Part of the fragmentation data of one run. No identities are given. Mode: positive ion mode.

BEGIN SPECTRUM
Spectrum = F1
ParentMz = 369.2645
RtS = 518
mz,height
58.066,4
84.082,16
116.110,2
128.107,2
144.106,2
241.163,14
258.191,1
296.207,1
324.205,2
369.265,100
END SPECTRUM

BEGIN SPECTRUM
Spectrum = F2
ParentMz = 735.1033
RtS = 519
mz,height
70.067,58
73.094,33
342.142,33
413.182,42
461.151,33
466.554,33
485.338,100
591.706,33
593.334,33
637.156,55
END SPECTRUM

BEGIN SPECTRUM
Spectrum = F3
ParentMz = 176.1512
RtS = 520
mz,height
60.057,18
61.060,8
70.066,93
71.070,100
73.086,5
84.084,9
85.087,15
117.078,5
131.107,4
END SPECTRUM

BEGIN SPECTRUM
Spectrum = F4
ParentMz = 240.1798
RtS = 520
mz,height
45.039,37
58.067,24
67.008,24
70.066,49
71.070,100
73.032,24
89.065,24
98.978,24
138.965,49
180.981,37
END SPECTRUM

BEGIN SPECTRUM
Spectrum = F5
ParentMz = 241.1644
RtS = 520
mz,height
98.978,100
END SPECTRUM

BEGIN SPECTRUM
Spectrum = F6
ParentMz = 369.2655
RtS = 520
mz,height
58.066,3
84.082,13
116.110,2
128.109,2
144.108,2
241.165,11
258.188,1
296.205,1
324.205,2
369.265,100
END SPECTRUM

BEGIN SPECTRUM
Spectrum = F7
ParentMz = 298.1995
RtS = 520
mz,height
133.079,4
136.064,5
165.094,9
166.105,20
178.102,24
193.115,100
194.099,8
195.128,9
239.125,91
END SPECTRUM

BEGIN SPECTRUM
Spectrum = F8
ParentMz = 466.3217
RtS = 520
mz,height
43.022,50
48.073,50
54.048,50
70.067,75
84.084,75
179.116,75
193.113,100
194.103,75
200.939,75
239.125,100
END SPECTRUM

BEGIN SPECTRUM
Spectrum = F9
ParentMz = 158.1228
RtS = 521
mz,height
70.067,81
72.081,53
82.052,27
83.062,99
84.082,31
93.045,57
98.977,21
110.074,100
111.077,20
112.081,34
END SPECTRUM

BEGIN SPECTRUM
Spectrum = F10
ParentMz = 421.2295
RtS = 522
mz,height
48.928,67
53.922,67
61.083,67
72.083,67
73.086,67
84.084,67
84.875,67
86.101,67
97.029,100
377.250,100
END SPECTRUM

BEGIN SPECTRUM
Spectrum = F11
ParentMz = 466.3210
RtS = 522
mz,height
44.025,4
70.066,7
87.887,4
118.086,4
130.087,4
132.822,4
206.063,5
223.143,5
351.258,5
466.325,100
END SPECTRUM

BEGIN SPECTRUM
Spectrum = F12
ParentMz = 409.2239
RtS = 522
mz,height
46.065,54
72.079,54
112.112,54
129.139,72
146.170,100
202.060,90
226.117,90
227.099,54
289.187,72
329.125,54
END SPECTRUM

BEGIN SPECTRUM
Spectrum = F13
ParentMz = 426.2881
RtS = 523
mz,height
97.029,11
122.075,8
123.079,5
136.064,100
426.287,71
END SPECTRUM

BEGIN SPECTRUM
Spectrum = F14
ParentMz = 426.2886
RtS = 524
mz,height
84.084,8
97.029,14
122.072,7
123.079,6
136.066,100
351.258,4
426.290,87
END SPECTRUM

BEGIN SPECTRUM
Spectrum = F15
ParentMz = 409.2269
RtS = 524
mz,height
72.080,45
84.080,36
112.115,22
129.142,33
146.171,64
184.051,49
202.060,29
218.098,20
289.186,100
301.237,25
END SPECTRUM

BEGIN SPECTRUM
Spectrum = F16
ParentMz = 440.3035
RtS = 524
mz,height
46.930,40
58.067,60
76.921,40
97.028,40
100.076,40
105.971,40
110.077,40
320.943,60
343.247,60
381.224,100
END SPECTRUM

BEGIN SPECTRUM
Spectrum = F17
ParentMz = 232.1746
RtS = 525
mz,height
43.020,11
44.052,11
46.066,11
58.073,11
70.066,17
72.083,100
75.059,11
84.082,17
85.030,17
114.092,17
END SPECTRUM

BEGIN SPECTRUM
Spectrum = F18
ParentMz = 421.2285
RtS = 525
mz,height
54.023,12
72.083,12
89.869,12
130.076,23
231.145,23
282.857,23
289.139,17
300.869,17
360.209,23
377.239,100
END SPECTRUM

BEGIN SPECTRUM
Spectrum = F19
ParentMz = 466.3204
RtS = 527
mz,height
70.063,2
84.084,3
223.143,2
240.189,2
267.167,2
343.026,2
345.023,3
351.253,5
369.262,4
466.323,100
END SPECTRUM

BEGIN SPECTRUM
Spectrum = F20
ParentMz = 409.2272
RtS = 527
mz,height
72.083,48
84.082,35
112.115,39
129.142,41
146.168,100
184.049,28
202.058,33
218.104,26
289.179,100
347.222,25
END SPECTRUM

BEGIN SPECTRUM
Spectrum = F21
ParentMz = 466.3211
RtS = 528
mz,height
58.065,3
70.065,2
84.081,7
223.147,2
240.182,2
345.028,3
351.250,4
368.029,2
369.270,4
466.320,100
END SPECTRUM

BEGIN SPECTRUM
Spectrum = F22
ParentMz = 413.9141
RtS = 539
mz,height
46.065,29
70.068,100
84.048,37
114.056,22
136.069,41
234.103,22
248.100,22
259.215,29
264.116,22
396.163,29
END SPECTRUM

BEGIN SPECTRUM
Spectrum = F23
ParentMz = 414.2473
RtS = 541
mz,height
70.066,100
86.060,24
102.058,31
136.068,31
151.818,19
246.105,19
248.087,31
259.212,24
264.116,31
295.110,24
END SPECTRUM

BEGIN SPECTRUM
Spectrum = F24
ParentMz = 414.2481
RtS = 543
mz,height
70.066,100
84.046,38
102.058,38
114.062,19
136.071,38
246.105,30
248.078,30
264.114,38
277.225,30
396.163,30
END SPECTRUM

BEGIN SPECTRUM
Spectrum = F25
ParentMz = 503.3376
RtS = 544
mz,height
100.075,9
105.883,5
114.921,5
118.862,5
124.063,5
127.142,5
228.180,7
354.085,13
375.247,7
503.335,100
END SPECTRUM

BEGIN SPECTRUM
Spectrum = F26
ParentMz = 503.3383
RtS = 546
mz,height
97.033,2
98.996,2
100.079,12
169.104,8
228.178,5
354.085,6
375.233,14
414.854,3
485.325,3
503.338,100
END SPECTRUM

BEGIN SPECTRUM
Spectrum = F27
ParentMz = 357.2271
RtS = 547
mz,height
70.067,90
72.083,55
84.085,55
124.082,55
142.092,70
168.092,55
218.885,55
229.162,100
233.014,55
243.940,70
END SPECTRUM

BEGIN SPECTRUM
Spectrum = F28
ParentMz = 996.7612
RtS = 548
mz,height
198.173,64
202.918,64
204.882,64
206.860,64
250.975,64
261.884,64
292.289,64
303.111,64
751.557,100
979.481,100
END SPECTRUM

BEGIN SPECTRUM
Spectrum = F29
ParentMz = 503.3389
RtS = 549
mz,height
58.068,1
60.081,1
84.084,1
100.079,8
117.105,2
169.105,4
228.180,7
290.184,1
375.230,7
503.337,100
END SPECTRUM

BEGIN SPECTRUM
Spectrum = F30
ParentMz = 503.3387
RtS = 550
mz,height
58.065,1
100.076,11
169.105,3
228.178,4
290.184,1
298.150,1
357.226,1
375.238,10
444.272,2
503.338,100
END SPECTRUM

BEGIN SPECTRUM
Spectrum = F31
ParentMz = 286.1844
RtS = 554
mz,height
46.065,19
58.067,15
69.071,15
84.083,100
86.098,40
184.971,15
209.012,48
227.022,15
240.177,15
269.104,19
END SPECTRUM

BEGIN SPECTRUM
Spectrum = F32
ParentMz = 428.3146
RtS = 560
mz,height
84.084,16
129.103,11
136.064,100
348.089,10
428.318,5
END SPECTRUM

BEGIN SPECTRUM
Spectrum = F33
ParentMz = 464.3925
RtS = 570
mz,height
46.066,62
57.070,14
71.088,18
73.047,23
85.103,47
149.029,23
341.040,23
342.034,18
343.031,100
431.108,23
END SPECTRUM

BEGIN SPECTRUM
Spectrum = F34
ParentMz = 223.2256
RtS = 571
mz,height
88.023,100
98.978,7
134.031,24
138.953,5
149.024,22
167.166,5
207.038,5
223.227,25
END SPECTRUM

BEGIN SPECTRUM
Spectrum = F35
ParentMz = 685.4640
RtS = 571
mz,height
61.967,7
141.860,7
178.178,7
201.971,7
207.036,7
355.082,10
429.120,20
430.107,34
564.074,10
685.465,100
END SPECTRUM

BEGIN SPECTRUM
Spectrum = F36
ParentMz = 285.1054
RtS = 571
mz,height
44.029,50
49.993,50
79.960,50
81.935,50
110.081,50
132.959,100
140.115,50
157.114,50
166.117,50
268.107,100
END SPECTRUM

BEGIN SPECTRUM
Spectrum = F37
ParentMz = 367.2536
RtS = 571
mz,height
80.042,25
86.041,25
86.873,25
96.047,25
99.009,25
103.875,25
117.071,25
176.151,100
190.094,75
244.166,100
END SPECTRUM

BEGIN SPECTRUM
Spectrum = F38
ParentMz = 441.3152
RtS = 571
mz,height
74.908,50
84.082,50
100.101,50
217.873,50
224.992,50
231.006,50
250.928,50
252.748,50
364.317,100
441.313,100
END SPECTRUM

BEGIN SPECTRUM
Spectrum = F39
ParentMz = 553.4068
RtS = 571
mz,height
54.983,33
59.893,33
62.895,33
73.106,33
77.108,33
104.093,33
112.121,33
116.979,33
139.170,33
313.205,100
END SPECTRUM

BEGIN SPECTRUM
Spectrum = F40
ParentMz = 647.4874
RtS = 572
mz,height
72.898,6
129.036,6
154.172,6
156.915,3
169.921,3
170.956,3
294.149,6
330.132,6
553.404,6
647.482,100
END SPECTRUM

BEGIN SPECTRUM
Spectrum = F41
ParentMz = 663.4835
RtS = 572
mz,height
136.066,14
232.098,7
428.061,23
495.285,14
524.088,11
542.086,11
551.343,50
607.406,100
647.493,14
663.490,78
END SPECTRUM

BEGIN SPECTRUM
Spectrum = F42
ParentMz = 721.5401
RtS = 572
mz,height
131.012,67
263.878,67
357.384,67
368.144,67
375.676,67
380.140,67
470.120,67
495.276,100
551.346,67
607.402,100
END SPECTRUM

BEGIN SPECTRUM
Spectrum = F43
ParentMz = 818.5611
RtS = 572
mz,height
152.836,6
153.903,6
156.080,100
287.041,12
545.544,12
571.441,12
636.345,12
712.524,12
800.264,12
816.218,12
END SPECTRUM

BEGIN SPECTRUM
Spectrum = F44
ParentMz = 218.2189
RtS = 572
mz,height
41.930,50
66.995,50
69.068,50
71.981,50
72.085,50
84.085,100
85.035,50
97.872,50
104.001,50
112.121,50
END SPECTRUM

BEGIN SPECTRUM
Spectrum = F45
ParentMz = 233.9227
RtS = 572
mz,height
45.036,23
55.055,23
83.054,23
110.075,49
111.046,98
151.863,46
155.077,100
173.085,100
179.871,23
207.878,31
END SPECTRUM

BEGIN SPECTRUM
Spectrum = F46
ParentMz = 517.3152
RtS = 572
mz,height
41.956,25
65.945,25
72.013,25
83.045,25
110.071,25
122.891,25
155.075,50
173.088,25
430.140,50
517.318,100
END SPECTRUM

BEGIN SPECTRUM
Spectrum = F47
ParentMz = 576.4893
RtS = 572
mz,height
43.050,50
69.073,50
73.975,50
96.904,50
135.073,50
156.204,50
204.124,50
210.101,50
211.971,50
517.325,100
END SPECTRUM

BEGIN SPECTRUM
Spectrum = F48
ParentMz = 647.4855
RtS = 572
mz,height
40.941,4
52.010,4
84.121,4
130.134,4
134.833,4
138.953,4
158.871,4
209.877,4
503.514,7
647.490,100
END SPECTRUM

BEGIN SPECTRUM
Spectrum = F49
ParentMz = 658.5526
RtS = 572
mz,height
47.023,20
65.049,20
77.983,20
103.021,20
140.098,20
146.110,20
148.115,20
449.920,40
497.402,60
647.501,100
END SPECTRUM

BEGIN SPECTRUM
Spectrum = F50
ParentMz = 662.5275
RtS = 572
mz,height
136.066,100
176.052,25
186.980,25
190.998,25
194.163,25
211.916,25
417.347,50
420.264,50
566.788,50
584.765,50
END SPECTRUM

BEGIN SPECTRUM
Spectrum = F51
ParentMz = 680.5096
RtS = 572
mz,height
551.337,11
607.416,39
663.487,100
END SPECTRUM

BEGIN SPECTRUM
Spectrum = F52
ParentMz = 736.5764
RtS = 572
mz,height
48.040,20
74.101,20
187.872,10
201.152,10
203.811,10
270.769,20
369.759,20
551.340,20
607.420,49
663.487,100
END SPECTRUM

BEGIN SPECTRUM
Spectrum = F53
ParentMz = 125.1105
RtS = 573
mz,height
42.037,50
42.941,50
51.899,50
53.024,50
69.044,50
80.053,50
82.056,50
95.061,50
110.091,50
125.111,100
END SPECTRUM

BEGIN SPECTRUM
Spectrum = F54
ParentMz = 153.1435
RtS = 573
mz,height
41.041,33
55.017,33
57.069,67
66.887,33
67.029,33
80.052,67
81.048,33
83.062,67
135.069,67
153.146,100
END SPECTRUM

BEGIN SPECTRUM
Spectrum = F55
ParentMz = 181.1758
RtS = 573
mz,height
42.035,5
54.986,9
71.952,7
78.985,5
82.066,5
84.083,5
98.977,100
124.119,7
125.115,7
181.176,9
END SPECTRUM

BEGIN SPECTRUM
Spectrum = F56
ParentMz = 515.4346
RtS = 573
mz,height
98.981,100
125.076,33
143.021,100
145.138,33
157.886,33
179.878,33
181.174,67
187.801,33
194.232,33
328.362,67
END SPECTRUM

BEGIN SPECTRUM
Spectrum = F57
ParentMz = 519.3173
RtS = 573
mz,height
57.936,14
63.073,14
67.990,14
89.113,14
203.202,14
224.109,14
235.830,14
242.907,14
246.045,14
519.315,100
END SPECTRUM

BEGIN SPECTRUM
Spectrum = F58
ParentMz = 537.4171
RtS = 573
mz,height
115.960,4
143.030,9
147.066,17
281.059,13
282.061,13
282.290,9
299.318,9
416.048,9
504.148,9
537.414,100
END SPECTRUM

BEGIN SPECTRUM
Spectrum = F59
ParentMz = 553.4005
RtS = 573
mz,height
47.015,18
52.063,18
67.982,18
73.050,18
87.093,18
171.167,18
224.221,35
389.222,35
537.427,100
553.404,35
END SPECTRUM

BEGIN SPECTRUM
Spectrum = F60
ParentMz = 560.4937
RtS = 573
mz,height
46.068,100
172.915,25
194.883,25
197.951,25
206.171,25
219.757,25
310.107,25
313.201,25
329.188,25
560.498,50
END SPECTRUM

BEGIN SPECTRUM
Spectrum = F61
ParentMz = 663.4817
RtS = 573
mz,height
94.006,7
123.075,7
136.069,7
137.073,7
428.061,45
495.288,27
524.079,33
551.353,75
607.416,100
627.784,13
END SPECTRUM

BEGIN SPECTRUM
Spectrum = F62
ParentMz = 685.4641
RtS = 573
mz,height
65.060,10
225.051,21
429.109,21
430.113,31
546.076,21
551.363,21
565.871,21
607.409,21
663.487,21
685.458,100
END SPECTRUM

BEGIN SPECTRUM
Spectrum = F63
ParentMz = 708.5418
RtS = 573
mz,height
535.926,7
551.363,7
607.416,24
663.483,100
685.473,10
708.535,20
END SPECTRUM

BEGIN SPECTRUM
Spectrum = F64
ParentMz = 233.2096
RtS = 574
mz,height
46.064,25
57.072,25
69.075,25
87.983,50
92.069,25
93.069,25
94.041,25
134.101,50
151.863,50
190.162,100
END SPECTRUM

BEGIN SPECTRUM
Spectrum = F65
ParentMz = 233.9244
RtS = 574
mz,height
45.035,24
83.053,22
110.073,53
111.047,81
151.868,64
155.075,100
173.087,96
179.869,23
207.880,40
217.115,22
END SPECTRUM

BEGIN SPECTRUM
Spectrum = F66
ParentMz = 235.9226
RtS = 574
mz,height
69.035,17
83.049,17
87.046,17
110.072,17
121.037,17
123.068,17
124.116,17
153.863,93
181.869,41
209.879,100
END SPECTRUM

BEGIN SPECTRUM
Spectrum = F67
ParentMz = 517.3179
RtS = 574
mz,height
141.123,10
142.998,10
149.088,10
150.898,10
153.140,10
250.872,20
264.230,20
349.374,20
511.349,20
517.312,100
END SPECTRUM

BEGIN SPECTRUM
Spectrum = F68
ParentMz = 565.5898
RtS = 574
mz,height
136.067,50
140.886,50
273.302,100
281.306,100
291.089,100
298.174,100
303.377,100
309.335,100
310.317,100
327.352,100
END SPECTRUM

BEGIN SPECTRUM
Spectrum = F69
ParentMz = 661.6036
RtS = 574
mz,height
82.061,24
170.947,24
253.038,24
337.294,24
521.639,24
545.655,24
583.878,24
600.254,24
642.863,24
661.609,100
END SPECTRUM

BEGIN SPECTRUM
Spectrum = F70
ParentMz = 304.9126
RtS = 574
mz,height
41.040,50
44.913,50
49.930,50
55.009,50
110.073,100
112.091,100
184.079,100
232.115,100
244.116,100
270.103,100
END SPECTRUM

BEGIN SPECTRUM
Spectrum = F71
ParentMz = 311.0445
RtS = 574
mz,height
46.067,67
57.072,100
61.038,67
100.087,67
110.073,67
128.069,100
180.073,67
181.077,67
223.985,100
275.173,100
END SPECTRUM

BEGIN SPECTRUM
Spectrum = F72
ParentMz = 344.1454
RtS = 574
mz,height
57.071,8
88.043,12
89.061,12
98.986,100
174.996,8
183.104,8
218.019,8
255.863,8
280.121,8
327.087,31
END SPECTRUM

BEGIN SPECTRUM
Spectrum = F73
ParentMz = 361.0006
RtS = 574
mz,height
130.049,50
131.840,50
136.069,50
142.025,50
154.995,100
170.035,100
267.702,100
271.174,100
282.254,100
348.285,100
END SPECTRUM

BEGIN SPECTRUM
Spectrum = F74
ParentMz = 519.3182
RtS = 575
mz,height
68.958,14
175.942,7
177.053,7
246.045,21
318.877,14
373.948,14
483.833,14
491.788,14
492.047,14
519.321,100
END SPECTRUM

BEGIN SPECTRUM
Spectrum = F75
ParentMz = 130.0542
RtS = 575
mz,height
41.039,17
42.050,9
42.993,9
44.055,9
45.039,9
56.052,26
70.066,34
82.066,17
84.082,100
126.079,17
END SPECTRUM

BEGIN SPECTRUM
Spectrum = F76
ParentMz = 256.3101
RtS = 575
mz,height
44.022,33
45.034,100
59.050,67
69.072,67
72.094,67
80.079,67
81.080,33
84.046,33
217.216,67
256.313,100
END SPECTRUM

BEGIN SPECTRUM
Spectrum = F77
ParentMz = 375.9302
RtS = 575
mz,height
57.070,33
68.972,33
81.070,33
82.084,33
82.875,33
106.092,33
122.075,67
186.995,67
286.775,67
322.902,100
END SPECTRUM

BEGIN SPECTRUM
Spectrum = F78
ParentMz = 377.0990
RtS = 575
mz,height
131.921,67
133.065,67
144.994,67
169.901,67
188.086,67
193.105,100
195.214,67
257.087,67
271.278,67
323.896,67
END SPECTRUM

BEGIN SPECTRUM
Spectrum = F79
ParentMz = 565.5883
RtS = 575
mz,height
117.891,50
147.121,50
155.161,50
216.070,50
281.299,75
299.320,75
309.328,50
310.317,50
327.342,50
565.584,100
END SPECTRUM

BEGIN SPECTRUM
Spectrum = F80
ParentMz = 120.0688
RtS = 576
mz,height
41.026,25
56.051,100
58.063,25
59.074,25
64.904,25
74.068,25
84.875,25
85.028,50
86.975,25
92.026,25
END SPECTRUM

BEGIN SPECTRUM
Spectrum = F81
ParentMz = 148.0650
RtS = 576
mz,height
41.040,12
56.051,35
57.050,6
58.066,6
64.928,18
70.061,6
79.907,6
84.049,100
85.089,39
106.906,23
END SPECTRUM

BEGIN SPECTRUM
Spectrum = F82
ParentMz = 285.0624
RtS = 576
mz,height
73.062,50
84.049,50
136.066,50
140.137,50
146.017,50
151.062,50
171.859,50
174.825,50
192.152,50
251.008,100
END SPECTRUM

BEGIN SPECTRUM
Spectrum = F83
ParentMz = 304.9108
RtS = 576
mz,height
45.940,33
63.059,33
75.104,33
93.075,33
95.076,33
110.072,33
112.088,33
122.036,33
124.082,33
232.118,100
END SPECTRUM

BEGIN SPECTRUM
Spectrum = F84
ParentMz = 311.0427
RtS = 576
mz,height
46.899,33
83.090,67
98.035,33
100.079,33
128.072,100
131.059,33
136.117,33
152.054,33
223.992,100
250.990,67
END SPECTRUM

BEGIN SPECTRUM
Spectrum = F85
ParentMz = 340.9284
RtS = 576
mz,height
46.070,100
73.047,50
83.960,50
134.091,50
134.831,50
152.062,50
163.018,50
181.884,50
188.904,50
251.008,50
END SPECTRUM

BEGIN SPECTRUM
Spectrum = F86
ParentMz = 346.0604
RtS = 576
mz,height
80.975,7
98.989,100
121.130,7
121.941,7
135.056,7
136.069,14
137.073,14
151.846,7
174.998,14
181.055,14
END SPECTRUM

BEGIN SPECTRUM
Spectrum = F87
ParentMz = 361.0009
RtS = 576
mz,height
55.989,100
78.097,100
98.956,100
116.056,100
127.021,100
146.149,100
171.156,100
220.961,100
229.881,100
249.747,100
END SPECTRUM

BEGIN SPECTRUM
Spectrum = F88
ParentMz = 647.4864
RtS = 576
mz,height
144.131,2
148.839,2
157.070,2
172.198,2
184.183,2
189.966,2
441.305,4
455.920,4
497.151,4
647.490,100
END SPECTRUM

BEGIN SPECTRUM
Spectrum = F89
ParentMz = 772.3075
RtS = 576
mz,height
162.803,12
170.904,12
177.178,12
221.092,37
295.112,25
369.138,25
551.119,25
596.009,25
647.472,100
754.712,25
END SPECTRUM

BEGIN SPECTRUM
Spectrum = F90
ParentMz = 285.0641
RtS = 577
mz,height
55.055,40
65.063,40
75.911,40
83.046,40
85.064,60
95.088,40
110.071,40
136.069,60
253.076,80
268.102,100
END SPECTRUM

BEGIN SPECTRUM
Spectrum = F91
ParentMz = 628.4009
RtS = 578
mz,height
82.098,100
96.022,100
170.099,100
210.201,100
250.923,100
330.030,100
355.090,100
357.130,100
395.833,100
511.286,100
END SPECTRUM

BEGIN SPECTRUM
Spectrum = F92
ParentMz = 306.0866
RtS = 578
mz,height
73.067,100
76.042,100
84.049,66
86.099,66
92.023,66
112.091,66
116.958,66
130.057,100
160.013,100
177.033,100
END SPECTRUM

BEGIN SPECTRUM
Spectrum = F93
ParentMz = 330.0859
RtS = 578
mz,height
57.072,14
81.075,14
91.056,14
98.025,22
98.987,100
167.043,22
201.042,22
285.059,28
313.062,22
330.086,68
END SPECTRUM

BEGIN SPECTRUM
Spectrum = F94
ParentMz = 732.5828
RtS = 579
mz,height
54.026,21
73.049,21
145.912,21
178.996,21
184.082,59
202.010,21
233.185,21
251.053,21
322.736,21
732.592,100
END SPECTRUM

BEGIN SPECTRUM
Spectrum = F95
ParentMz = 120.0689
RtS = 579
mz,height
56.050,100
57.033,7
58.068,9
65.042,5
74.062,18
102.095,19
END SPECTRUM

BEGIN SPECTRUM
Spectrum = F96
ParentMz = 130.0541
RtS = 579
mz,height
41.040,31
43.023,7
50.016,7
55.056,7
56.051,48
57.073,7
70.071,19
74.025,7
84.046,100
103.054,11
END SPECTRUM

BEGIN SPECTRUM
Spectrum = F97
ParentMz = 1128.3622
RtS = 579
mz,height
120.043,50
301.374,50
334.855,50
345.307,50
429.100,50
576.600,50
618.356,50
634.571,50
704.356,50
1128.365,100
END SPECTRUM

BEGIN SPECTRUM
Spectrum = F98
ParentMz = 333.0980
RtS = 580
mz,height
84.049,23
97.026,35
98.987,100
101.020,35
114.092,23
123.058,80
132.984,23
136.068,58
137.073,23
168.833,23
END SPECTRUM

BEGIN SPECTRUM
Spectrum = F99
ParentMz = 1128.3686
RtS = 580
mz,height
137.874,19
159.958,19
161.154,19
165.897,19
169.927,19
173.203,19
175.077,19
355.083,28
429.118,28
1128.366,100
END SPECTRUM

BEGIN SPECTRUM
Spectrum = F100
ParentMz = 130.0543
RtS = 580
mz,height
41.043,25
42.941,21
43.053,21
44.053,21
45.002,21
45.970,21
51.024,21
56.057,25
70.068,50
84.084,100
END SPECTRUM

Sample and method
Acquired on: ABI Sciex 6600 TripleTOF
Run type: pooled QC
Run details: chromatography: Reversed phase; ACQUITY UPLC BEH Amide (100 x 2.1mm,1.7um); material: Breast cancer cells; treatment: quality control; sample source: MCF-7 cell
Title: Untargeted metabolomic profile in control and YEATS4 knockdown MCF-7 cells
Accession: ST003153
